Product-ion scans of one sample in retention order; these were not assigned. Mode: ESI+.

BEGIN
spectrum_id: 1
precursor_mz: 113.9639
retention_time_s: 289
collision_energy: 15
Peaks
m=70.7350 i=1000
m=92.1303 i=806
END

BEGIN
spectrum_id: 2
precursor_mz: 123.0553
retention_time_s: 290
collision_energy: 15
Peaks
m=87.9809 i=1000
m=96.0450 i=615
m=123.0523 i=539
END

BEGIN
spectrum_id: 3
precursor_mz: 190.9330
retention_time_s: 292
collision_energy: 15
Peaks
m=55.9515 i=897
m=57.9033 i=583
m=67.9543 i=681
m=87.9483 i=487
m=105.9556 i=564
m=106.9926 i=692
m=111.1286 i=564
m=114.8436 i=563
m=125.9089 i=667
m=132.0799 i=872
m=134.8795 i=769
m=138.9170 i=513
m=138.9635 i=667
m=150.9168 i=1000
m=150.9373 i=692
m=159.9254 i=769
m=163.1970 i=513
m=165.0710 i=820
END

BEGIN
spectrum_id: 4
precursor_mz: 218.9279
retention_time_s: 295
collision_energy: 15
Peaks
m=63.0253 i=283
m=84.9609 i=566
m=85.9557 i=283
m=109.0096 i=585
m=118.9212 i=396
m=124.0630 i=566
m=128.0622 i=1000
m=133.9120 i=660
m=138.9606 i=585
m=143.0723 i=509
m=150.9145 i=321
m=151.9190 i=302
m=154.8980 i=585
m=178.9064 i=264
m=189.9707 i=283
m=203.0860 i=358
m=210.8714 i=396
END

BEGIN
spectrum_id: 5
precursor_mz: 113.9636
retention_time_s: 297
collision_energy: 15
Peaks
m=106.5084 i=1000
END

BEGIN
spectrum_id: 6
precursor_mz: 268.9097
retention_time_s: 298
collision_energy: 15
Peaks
m=94.0155 i=471
m=128.0656 i=686
m=139.8642 i=467
m=149.9079 i=510
m=151.1086 i=451
m=158.1076 i=569
m=158.8838 i=586
m=173.8714 i=608
m=175.9024 i=667
m=179.1194 i=549
m=202.9077 i=647
m=204.8879 i=471
m=205.9003 i=804
m=210.8795 i=1000
m=212.8772 i=431
m=227.7932 i=706
m=229.8289 i=941
m=230.8836 i=608
END

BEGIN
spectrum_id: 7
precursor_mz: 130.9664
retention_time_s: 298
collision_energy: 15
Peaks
m=130.6707 i=1000
END

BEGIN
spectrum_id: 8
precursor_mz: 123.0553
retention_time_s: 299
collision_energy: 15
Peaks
m=80.0507 i=1000
m=123.0560 i=484
END

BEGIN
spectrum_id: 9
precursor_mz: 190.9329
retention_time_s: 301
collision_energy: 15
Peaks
m=107.0477 i=1000
m=111.9674 i=425
m=117.0710 i=675
m=135.0396 i=963
m=135.0445 i=913
m=138.9950 i=950
m=160.1193 i=425
m=161.1314 i=800
END

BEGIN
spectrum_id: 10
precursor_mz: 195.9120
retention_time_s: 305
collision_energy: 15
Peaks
m=69.9570 i=449
m=72.9387 i=633
m=79.0716 i=735
m=111.9462 i=571
m=115.0682 i=816
m=115.9862 i=388
m=117.9366 i=653
m=120.9534 i=918
m=126.1028 i=877
m=129.0530 i=1000
m=142.0682 i=755
m=145.9098 i=408
m=153.0836 i=490
m=157.8910 i=653
m=161.1148 i=403
m=164.1978 i=816
m=166.2099 i=388
m=192.8504 i=531
END

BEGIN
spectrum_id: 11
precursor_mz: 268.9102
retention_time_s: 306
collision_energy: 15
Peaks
m=66.9863 i=544
m=124.1469 i=577
m=128.0632 i=631
m=132.9056 i=754
m=145.0643 i=684
m=150.9167 i=421
m=155.8570 i=348
m=167.0192 i=386
m=167.9179 i=333
m=170.0802 i=333
m=174.9871 i=544
m=184.9426 i=281
m=189.9478 i=455
m=192.8672 i=316
m=210.8817 i=1000
m=228.9095 i=368
m=229.8341 i=509
m=232.8313 i=825
END

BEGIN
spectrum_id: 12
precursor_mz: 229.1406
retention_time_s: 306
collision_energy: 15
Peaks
m=72.9370 i=263
m=102.0200 i=105
m=125.9530 i=117
m=129.0029 i=143
m=130.9106 i=152
m=131.8979 i=313
m=132.9044 i=790
m=132.9751 i=148
m=147.9151 i=297
m=149.9068 i=212
m=150.9155 i=1000
m=151.9230 i=136
m=156.0780 i=170
m=157.8319 i=170
m=167.9155 i=159
m=168.9226 i=254
m=174.8762 i=276
m=229.1421 i=542
END

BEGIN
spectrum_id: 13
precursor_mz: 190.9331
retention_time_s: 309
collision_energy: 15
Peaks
m=68.9415 i=199
m=79.9852 i=658
m=111.9702 i=430
m=114.8572 i=329
m=119.0873 i=190
m=132.8970 i=530
m=132.9057 i=203
m=134.8976 i=861
m=135.0429 i=1000
m=147.0917 i=210
m=150.9161 i=684
END

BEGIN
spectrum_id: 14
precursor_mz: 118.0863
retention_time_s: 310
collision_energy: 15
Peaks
m=57.8384 i=1000
m=118.0866 i=500
END

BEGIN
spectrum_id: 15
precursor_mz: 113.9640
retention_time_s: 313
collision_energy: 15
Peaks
m=72.9392 i=862
m=86.9122 i=1000
END

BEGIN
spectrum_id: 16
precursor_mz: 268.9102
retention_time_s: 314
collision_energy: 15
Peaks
m=95.0484 i=480
m=116.0621 i=307
m=132.9042 i=387
m=139.8648 i=760
m=148.9217 i=400
m=150.9173 i=573
m=155.8599 i=480
m=157.9104 i=653
m=166.9339 i=253
m=168.9183 i=407
m=168.9251 i=454
m=171.8589 i=347
m=190.9313 i=1000
m=192.8720 i=547
m=198.8975 i=373
m=200.9280 i=453
m=210.8862 i=573
m=253.8892 i=533
END

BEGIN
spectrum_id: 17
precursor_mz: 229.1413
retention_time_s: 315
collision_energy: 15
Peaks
m=129.9001 i=128
m=130.9259 i=179
m=132.9055 i=1000
m=132.9173 i=162
m=134.0966 i=453
m=140.9187 i=291
m=150.9177 i=308
m=151.9043 i=128
m=161.9205 i=179
m=162.8898 i=231
m=169.9125 i=162
m=183.9539 i=128
m=191.9383 i=214
m=199.0304 i=222
END

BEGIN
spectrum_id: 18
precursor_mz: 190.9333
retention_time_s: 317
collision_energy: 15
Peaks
m=77.0404 i=466
m=114.9798 i=1000
m=132.9042 i=328
m=133.9106 i=379
m=151.1566 i=534
m=152.9150 i=241
m=155.0100 i=362
END

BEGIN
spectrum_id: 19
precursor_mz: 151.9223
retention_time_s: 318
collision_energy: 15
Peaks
m=80.0483 i=484
m=90.0363 i=484
m=92.0470 i=286
m=96.9372 i=288
m=110.0124 i=219
m=113.9636 i=1000
m=119.0378 i=288
END

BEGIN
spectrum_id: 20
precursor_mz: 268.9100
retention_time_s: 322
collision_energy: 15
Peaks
m=70.9396 i=342
m=84.9620 i=228
m=112.9006 i=228
m=133.9078 i=240
m=149.9096 i=366
m=150.9120 i=631
m=155.8610 i=240
m=162.9427 i=240
m=172.1188 i=304
m=182.9399 i=291
m=188.8524 i=405
m=189.8666 i=228
m=192.8728 i=646
m=210.8856 i=1000
m=230.7414 i=266
m=242.1525 i=671
m=256.8001 i=329
m=260.9981 i=722
END

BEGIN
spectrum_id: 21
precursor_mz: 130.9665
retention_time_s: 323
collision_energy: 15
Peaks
m=107.0610 i=1000
m=117.9572 i=586
END

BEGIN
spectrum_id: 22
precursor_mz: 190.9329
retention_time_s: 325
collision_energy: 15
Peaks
m=56.9675 i=923
m=115.9819 i=404
m=119.1316 i=654
m=130.9095 i=365
m=132.9002 i=423
m=135.0450 i=461
m=145.0437 i=1000
m=147.0891 i=404
m=168.7990 i=289
m=172.9281 i=308
m=175.1135 i=808
END

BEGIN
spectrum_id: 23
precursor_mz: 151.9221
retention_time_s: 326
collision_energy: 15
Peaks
m=72.9366 i=649
m=78.9985 i=1000
m=113.9635 i=667
m=143.1455 i=227
END

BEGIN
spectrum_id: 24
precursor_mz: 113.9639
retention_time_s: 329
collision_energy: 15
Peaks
m=90.4997 i=1000
END

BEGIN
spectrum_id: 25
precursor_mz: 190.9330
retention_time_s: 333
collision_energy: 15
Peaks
m=107.0489 i=1000
m=132.9021 i=344
m=136.0511 i=203
m=143.1096 i=217
m=150.9076 i=261
m=174.0625 i=304
m=175.1250 i=826
END

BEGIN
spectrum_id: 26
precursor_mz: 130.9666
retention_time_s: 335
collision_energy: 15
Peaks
m=71.9313 i=1000
m=96.8081 i=536
END

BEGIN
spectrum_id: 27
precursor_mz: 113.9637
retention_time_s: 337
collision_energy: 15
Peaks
m=77.8313 i=1000
m=91.0902 i=737
END

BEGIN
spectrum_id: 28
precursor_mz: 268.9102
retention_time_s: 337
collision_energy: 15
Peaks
m=86.9548 i=565
m=147.1157 i=565
m=148.9215 i=913
m=151.9184 i=543
m=167.9181 i=1000
m=168.9170 i=413
m=169.8690 i=804
m=171.9300 i=435
m=193.0156 i=500
m=196.8838 i=478
m=200.8819 i=739
m=206.8980 i=761
m=208.8694 i=717
m=210.8758 i=432
m=214.8313 i=413
m=226.8857 i=870
m=231.8324 i=478
m=248.7932 i=630
END

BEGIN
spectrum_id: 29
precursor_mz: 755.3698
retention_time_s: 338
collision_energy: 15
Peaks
m=102.0533 i=672
m=110.0707 i=918
m=112.0764 i=426
m=134.0449 i=951
m=159.0892 i=524
m=204.9619 i=754
m=241.0866 i=836
m=497.9077 i=459
m=592.5560 i=639
m=624.2575 i=524
m=644.3150 i=558
m=662.9794 i=1000
m=664.7911 i=459
m=677.6625 i=885
m=678.0146 i=508
m=681.3126 i=639
m=685.3359 i=475
m=711.0912 i=656
END

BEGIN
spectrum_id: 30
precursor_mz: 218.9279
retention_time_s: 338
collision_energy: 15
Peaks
m=120.9520 i=442
m=122.9713 i=349
m=128.0618 i=267
m=136.9297 i=640
m=136.9742 i=279
m=140.9132 i=264
m=143.0742 i=291
m=151.9195 i=384
m=161.8703 i=265
m=163.0174 i=419
m=165.0487 i=267
m=165.0753 i=279
m=175.1263 i=302
m=178.0890 i=1000
m=189.0424 i=326
m=189.0673 i=360
m=203.0812 i=465
m=217.0891 i=291
END

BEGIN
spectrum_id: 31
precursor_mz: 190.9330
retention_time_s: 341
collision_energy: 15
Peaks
m=51.0479 i=562
m=52.9838 i=457
m=81.0702 i=530
m=90.1279 i=428
m=104.9592 i=649
m=109.0385 i=571
m=110.9205 i=486
m=113.1306 i=628
m=116.0497 i=486
m=126.8426 i=743
m=135.0409 i=419
m=135.0472 i=739
m=147.0768 i=1000
m=151.9150 i=512
m=154.8490 i=457
m=155.1919 i=686
m=175.0867 i=571
m=184.0839 i=628
END

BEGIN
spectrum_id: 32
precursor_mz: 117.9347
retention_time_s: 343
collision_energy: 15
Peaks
m=103.0529 i=1000
END

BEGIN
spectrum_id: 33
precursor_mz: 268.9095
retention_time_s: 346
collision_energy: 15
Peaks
m=105.0048 i=558
m=116.9516 i=524
m=129.0676 i=326
m=132.9077 i=394
m=135.0651 i=344
m=149.9011 i=350
m=149.9067 i=322
m=150.9150 i=1000
m=155.8585 i=507
m=164.0733 i=443
m=174.1307 i=328
m=207.8244 i=279
m=239.9265 i=279
m=249.2332 i=279
END

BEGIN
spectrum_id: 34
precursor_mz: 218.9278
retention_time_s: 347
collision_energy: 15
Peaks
m=69.9322 i=412
m=91.0536 i=583
m=94.0564 i=392
m=118.9194 i=375
m=120.9510 i=666
m=128.0604 i=1000
m=132.9030 i=938
m=133.9130 i=471
m=134.9198 i=373
m=143.0720 i=804
m=143.0823 i=431
m=149.9073 i=529
m=163.0284 i=686
m=165.0472 i=529
m=166.9182 i=451
m=167.0441 i=412
m=178.9067 i=726
m=190.8605 i=412
END

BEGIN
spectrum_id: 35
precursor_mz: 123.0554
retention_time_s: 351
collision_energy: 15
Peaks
m=80.0492 i=1000
m=123.0536 i=469
END

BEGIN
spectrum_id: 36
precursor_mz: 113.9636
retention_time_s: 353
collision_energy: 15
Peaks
m=57.0714 i=531
m=66.0234 i=572
m=66.0794 i=816
m=69.9762 i=631
m=79.0393 i=388
m=81.9410 i=857
m=85.1161 i=510
m=92.9402 i=1000
m=93.9301 i=347
m=97.9370 i=408
m=98.1261 i=674
m=98.9676 i=408
m=103.9711 i=367
m=108.9447 i=347
END

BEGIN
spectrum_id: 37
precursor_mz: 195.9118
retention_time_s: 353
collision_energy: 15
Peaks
m=72.9381 i=750
m=113.9631 i=500
m=114.9612 i=312
m=132.0541 i=329
m=138.9617 i=500
m=145.8410 i=312
m=156.9821 i=500
m=161.0918 i=1000
END

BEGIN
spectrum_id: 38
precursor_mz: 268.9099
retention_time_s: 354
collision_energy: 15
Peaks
m=132.9046 i=675
m=133.9810 i=566
m=145.1012 i=566
m=150.9044 i=642
m=150.9098 i=1000
m=151.9635 i=697
m=155.0821 i=588
m=155.8549 i=654
m=156.8898 i=610
m=160.8403 i=716
m=166.0990 i=632
m=167.9158 i=523
m=192.9158 i=763
m=198.9314 i=806
m=210.1881 i=501
m=228.8936 i=654
m=229.9060 i=632
m=230.1412 i=763
END

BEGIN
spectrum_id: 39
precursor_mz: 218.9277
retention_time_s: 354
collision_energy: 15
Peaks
m=72.9412 i=276
m=96.9622 i=328
m=100.9873 i=375
m=115.0533 i=594
m=122.9687 i=422
m=126.0218 i=500
m=127.0534 i=297
m=129.0498 i=500
m=131.0573 i=1000
m=133.0785 i=370
m=147.0431 i=328
m=147.0530 i=297
m=151.9169 i=547
m=151.9227 i=448
m=158.9698 i=484
m=169.0867 i=281
m=206.9730 i=297
m=214.9400 i=297
END

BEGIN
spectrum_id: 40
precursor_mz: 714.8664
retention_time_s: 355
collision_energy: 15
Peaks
m=80.9453 i=458
m=84.0808 i=403
m=263.1206 i=806
m=339.2326 i=1000
m=345.1921 i=403
m=351.1902 i=986
m=377.1858 i=486
m=395.1935 i=417
m=440.8030 i=625
m=469.9935 i=403
m=507.7362 i=472
m=530.6121 i=431
m=532.1889 i=431
m=552.7902 i=472
m=553.2050 i=528
m=575.4932 i=528
m=598.3923 i=444
m=617.5881 i=624
END

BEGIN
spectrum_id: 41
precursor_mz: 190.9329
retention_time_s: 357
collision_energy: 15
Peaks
m=72.9410 i=226
m=107.0463 i=714
m=121.0303 i=929
m=132.9019 i=310
m=134.8997 i=1000
m=135.0488 i=179
m=146.8985 i=286
m=152.0741 i=476
m=168.9244 i=274
m=176.0794 i=524
m=182.7904 i=405
END

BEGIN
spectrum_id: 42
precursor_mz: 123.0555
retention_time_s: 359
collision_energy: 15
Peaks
m=123.0512 i=1000
m=123.0558 i=347
END

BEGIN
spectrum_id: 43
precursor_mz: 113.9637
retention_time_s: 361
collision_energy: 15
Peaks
m=95.5904 i=1000
m=101.5776 i=136
END

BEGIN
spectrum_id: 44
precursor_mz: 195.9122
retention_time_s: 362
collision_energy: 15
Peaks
m=72.0448 i=444
m=72.9363 i=417
m=113.9643 i=460
m=115.9419 i=556
m=122.9595 i=667
m=127.9053 i=1000
m=140.9597 i=545
m=157.0612 i=500
m=171.1038 i=944
END

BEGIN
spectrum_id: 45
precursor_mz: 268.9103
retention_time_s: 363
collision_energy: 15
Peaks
m=51.9388 i=394
m=97.9661 i=426
m=115.0519 i=312
m=132.9025 i=344
m=133.9057 i=443
m=134.8919 i=312
m=155.8638 i=229
m=160.8818 i=558
m=168.0766 i=688
m=179.9881 i=377
m=184.1209 i=475
m=189.0219 i=410
m=192.8701 i=262
m=198.9346 i=721
m=264.9896 i=1000
END

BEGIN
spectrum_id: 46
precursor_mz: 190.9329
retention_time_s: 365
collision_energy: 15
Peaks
m=107.0473 i=369
m=111.9450 i=286
m=131.0832 i=274
m=135.0446 i=1000
END

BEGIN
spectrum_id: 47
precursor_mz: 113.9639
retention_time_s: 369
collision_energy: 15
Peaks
m=50.0622 i=365
m=51.9473 i=508
m=51.9602 i=333
m=52.0685 i=667
m=53.0248 i=439
m=57.9786 i=254
m=59.9467 i=408
m=65.0054 i=277
m=66.0463 i=1000
m=69.0324 i=381
m=74.0750 i=412
m=78.0323 i=413
m=79.8772 i=778
m=80.1112 i=365
m=83.9058 i=476
m=85.0098 i=365
m=88.9512 i=413
m=108.8558 i=413
END

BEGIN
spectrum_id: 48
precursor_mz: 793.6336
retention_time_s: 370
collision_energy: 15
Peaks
m=50.9132 i=757
m=184.0761 i=559
m=321.9840 i=441
m=543.1968 i=647
m=629.5290 i=507
m=651.5251 i=573
m=691.3910 i=573
m=713.5415 i=434
m=724.6636 i=904
m=733.3926 i=551
m=740.8504 i=434
m=751.5627 i=478
m=776.4427 i=581
m=778.3477 i=471
m=782.6683 i=434
m=783.1985 i=860
m=789.6245 i=1000
m=793.6326 i=794
END

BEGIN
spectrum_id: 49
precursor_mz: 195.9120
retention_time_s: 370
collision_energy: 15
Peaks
m=72.9381 i=938
m=81.0009 i=688
m=85.9470 i=688
m=96.9650 i=656
m=98.9747 i=844
m=100.0343 i=438
m=106.9521 i=594
m=115.9661 i=625
m=116.9799 i=500
m=128.9010 i=594
m=155.0863 i=844
m=179.0717 i=1000
END

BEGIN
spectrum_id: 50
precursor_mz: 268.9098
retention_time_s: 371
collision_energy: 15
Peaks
m=114.0639 i=434
m=126.9842 i=384
m=135.8764 i=350
m=137.0408 i=367
m=143.0864 i=450
m=166.9340 i=734
m=167.9153 i=367
m=168.8693 i=567
m=179.0600 i=584
m=189.0599 i=584
m=201.9896 i=367
m=208.8012 i=315
m=212.8699 i=1000
m=212.8752 i=427
m=216.1033 i=350
m=223.1231 i=450
m=228.9230 i=500
m=256.1505 i=484
END

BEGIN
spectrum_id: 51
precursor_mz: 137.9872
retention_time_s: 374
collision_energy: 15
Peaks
m=92.3874 i=1000
m=95.1452 i=818
m=96.9616 i=682
m=98.9617 i=905
m=119.2283 i=954
END

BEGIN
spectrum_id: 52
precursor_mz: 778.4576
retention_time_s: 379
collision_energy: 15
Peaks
m=60.0818 i=31
m=86.0967 i=162
m=98.9839 i=31
m=125.0004 i=135
m=146.9806 i=45
m=184.0739 i=1000
m=234.1243 i=33
m=241.1247 i=46
m=243.0800 i=34
m=314.1554 i=35
m=318.2545 i=38
m=366.1813 i=60
m=462.8459 i=35
m=477.2333 i=33
m=573.4875 i=32
m=595.4680 i=56
m=719.4455 i=34
m=721.4733 i=54
END

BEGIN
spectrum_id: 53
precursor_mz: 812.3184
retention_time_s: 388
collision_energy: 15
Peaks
m=84.0432 i=46
m=86.0962 i=131
m=120.0851 i=46
m=124.9985 i=54
m=147.0853 i=49
m=184.0743 i=1000
m=247.1054 i=49
m=428.2191 i=48
m=438.2289 i=47
m=542.3526 i=46
m=549.2953 i=49
m=606.0676 i=64
m=671.4959 i=85
m=672.4987 i=52
m=672.5195 i=63
m=704.9620 i=47
m=750.8787 i=106
m=789.4395 i=58
END

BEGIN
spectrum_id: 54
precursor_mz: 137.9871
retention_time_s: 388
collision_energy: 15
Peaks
m=80.9759 i=1000
m=98.9600 i=958
m=98.9635 i=361
END

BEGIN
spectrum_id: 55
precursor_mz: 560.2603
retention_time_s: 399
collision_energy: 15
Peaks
m=105.0703 i=5
m=516.1831 i=7
m=518.2234 i=15
m=520.2323 i=9
m=542.2505 i=12
m=554.2330 i=7
m=555.2351 i=6
m=560.2600 i=1000
END

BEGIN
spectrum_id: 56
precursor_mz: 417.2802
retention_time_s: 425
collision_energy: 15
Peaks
m=79.0522 i=10
m=93.9935 i=12
m=115.0560 i=11
m=168.1074 i=10
m=169.1010 i=11
m=173.1296 i=11
m=184.0728 i=12
m=184.9492 i=20
m=200.9311 i=10
m=206.1347 i=14
m=221.0785 i=13
m=279.1774 i=16
m=288.9435 i=15
m=295.1949 i=10
m=300.1752 i=17
m=316.9840 i=12
m=375.1445 i=11
m=417.2805 i=1000
END

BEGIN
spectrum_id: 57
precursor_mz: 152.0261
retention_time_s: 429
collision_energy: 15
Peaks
m=98.9606 i=623
m=112.9982 i=604
m=113.9620 i=453
m=123.0780 i=312
m=124.9651 i=1000
m=127.0516 i=359
m=127.0571 i=359
m=141.0731 i=396
m=150.0434 i=378
END

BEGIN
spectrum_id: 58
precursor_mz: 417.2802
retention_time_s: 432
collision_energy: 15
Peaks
m=81.0698 i=14
m=101.0735 i=17
m=105.0712 i=33
m=119.0856 i=19
m=133.1015 i=29
m=147.1149 i=29
m=159.1168 i=13
m=161.1292 i=19
m=171.1143 i=27
m=221.0634 i=16
m=253.1881 i=16
m=269.1916 i=17
m=271.2033 i=20
m=314.9039 i=14
m=321.2135 i=13
m=381.3089 i=21
m=399.2743 i=15
m=417.2816 i=1000
END

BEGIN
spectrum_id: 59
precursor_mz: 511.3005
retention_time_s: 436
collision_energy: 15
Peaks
m=111.0481 i=203
m=121.1001 i=209
m=127.0308 i=233
m=133.1025 i=245
m=227.1803 i=227
m=251.0505 i=215
m=293.0641 i=204
m=293.0934 i=245
m=395.3320 i=256
m=414.3374 i=204
m=415.4445 i=396
m=423.6579 i=233
m=428.2001 i=210
m=429.2350 i=274
m=435.1637 i=204
m=453.2558 i=210
m=455.1819 i=489
m=511.2971 i=1000
END

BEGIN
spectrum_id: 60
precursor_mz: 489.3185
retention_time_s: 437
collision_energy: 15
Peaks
m=105.0695 i=1000
m=119.0853 i=873
m=125.0008 i=436
m=160.9759 i=511
m=161.1333 i=616
m=173.1343 i=755
m=190.1227 i=670
m=239.1802 i=606
m=281.2289 i=755
m=393.2100 i=755
m=395.3319 i=436
m=407.4429 i=479
m=414.2361 i=436
m=429.2334 i=538
m=440.7237 i=596
m=447.2382 i=458
m=447.2721 i=553
m=489.3145 i=734
END

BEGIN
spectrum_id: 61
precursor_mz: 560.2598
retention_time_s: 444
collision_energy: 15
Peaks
m=142.9355 i=6
m=344.8654 i=5
m=501.2252 i=6
m=518.2054 i=6
m=518.2205 i=7
m=519.3257 i=5
m=523.3002 i=5
m=526.1631 i=5
m=542.2416 i=8
m=542.2520 i=19
m=560.2595 i=1000
END

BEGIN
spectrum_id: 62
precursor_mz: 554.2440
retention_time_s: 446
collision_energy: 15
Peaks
m=224.0679 i=15
m=246.0129 i=20
m=313.2746 i=21
m=473.3453 i=15
m=482.1980 i=26
m=500.2120 i=401
m=501.2048 i=31
m=501.2175 i=124
m=502.2177 i=48
m=503.2098 i=17
m=514.3090 i=17
m=518.2245 i=178
m=519.2289 i=18
m=536.2321 i=474
m=537.2339 i=65
m=537.2429 i=54
m=538.2368 i=17
m=554.2425 i=1000
END

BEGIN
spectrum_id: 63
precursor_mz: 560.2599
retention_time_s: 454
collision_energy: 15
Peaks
m=129.0683 i=16
m=142.9415 i=11
m=184.0741 i=21
m=187.1475 i=14
m=213.9570 i=11
m=225.1070 i=11
m=228.8671 i=15
m=260.0784 i=14
m=270.9312 i=13
m=352.2063 i=12
m=397.7692 i=11
m=441.3344 i=11
m=502.2034 i=13
m=504.2452 i=18
m=518.2204 i=18
m=519.2272 i=15
m=542.2548 i=27
m=560.2600 i=1000
END

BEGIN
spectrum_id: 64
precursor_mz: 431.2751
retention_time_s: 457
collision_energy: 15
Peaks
m=67.0550 i=20
m=86.0954 i=14
m=131.0865 i=13
m=145.1046 i=16
m=166.0258 i=24
m=180.9182 i=13
m=182.9388 i=22
m=185.1323 i=17
m=216.0994 i=18
m=244.0008 i=14
m=289.8093 i=13
m=297.1667 i=15
m=336.7116 i=14
m=393.0003 i=16
m=413.3062 i=22
m=413.3145 i=12
m=414.7762 i=12
m=431.2746 i=1000
END

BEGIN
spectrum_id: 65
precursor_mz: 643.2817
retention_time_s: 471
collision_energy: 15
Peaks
m=91.0561 i=44
m=203.0498 i=32
m=203.0551 i=40
m=265.0046 i=44
m=283.0179 i=1000
m=284.0216 i=50
m=286.9871 i=109
m=286.9948 i=66
m=361.2744 i=81
m=362.2785 i=32
m=463.2230 i=119
m=464.2126 i=37
m=465.2323 i=287
m=466.2293 i=86
m=545.3389 i=93
m=547.3539 i=94
m=548.3578 i=71
m=643.2808 i=597
END

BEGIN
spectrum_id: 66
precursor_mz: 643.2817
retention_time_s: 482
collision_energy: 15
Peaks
m=79.0540 i=44
m=105.0692 i=72
m=142.0898 i=43
m=185.0424 i=45
m=203.0509 i=62
m=261.1251 i=114
m=265.0076 i=66
m=269.2295 i=62
m=283.0180 i=1000
m=284.0228 i=67
m=286.9889 i=135
m=363.2919 i=40
m=465.2323 i=375
m=466.2351 i=38
m=545.3386 i=43
m=547.3510 i=156
m=564.3458 i=41
m=643.2805 i=594
END

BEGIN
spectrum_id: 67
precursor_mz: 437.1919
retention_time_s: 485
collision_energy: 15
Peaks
m=303.1186 i=12
m=437.1920 i=1000
END

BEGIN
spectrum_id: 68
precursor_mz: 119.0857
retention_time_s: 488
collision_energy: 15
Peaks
m=105.1598 i=1000
END

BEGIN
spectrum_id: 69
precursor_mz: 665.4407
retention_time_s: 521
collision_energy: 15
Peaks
m=665.4412 i=1000
END

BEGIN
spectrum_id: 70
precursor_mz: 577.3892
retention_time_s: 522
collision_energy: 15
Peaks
m=577.3892 i=1000
END

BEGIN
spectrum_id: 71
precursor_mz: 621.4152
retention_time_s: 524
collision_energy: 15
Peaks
m=443.2526 i=7
m=621.4152 i=1000
END

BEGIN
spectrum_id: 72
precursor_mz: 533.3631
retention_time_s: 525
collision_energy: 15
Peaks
m=533.3635 i=1000
END

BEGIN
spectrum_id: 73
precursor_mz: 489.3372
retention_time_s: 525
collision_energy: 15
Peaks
m=489.3376 i=1000
END

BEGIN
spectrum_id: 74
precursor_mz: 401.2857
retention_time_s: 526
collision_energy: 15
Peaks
m=401.2858 i=1000
END

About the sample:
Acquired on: Waters SYNAPT G2-S
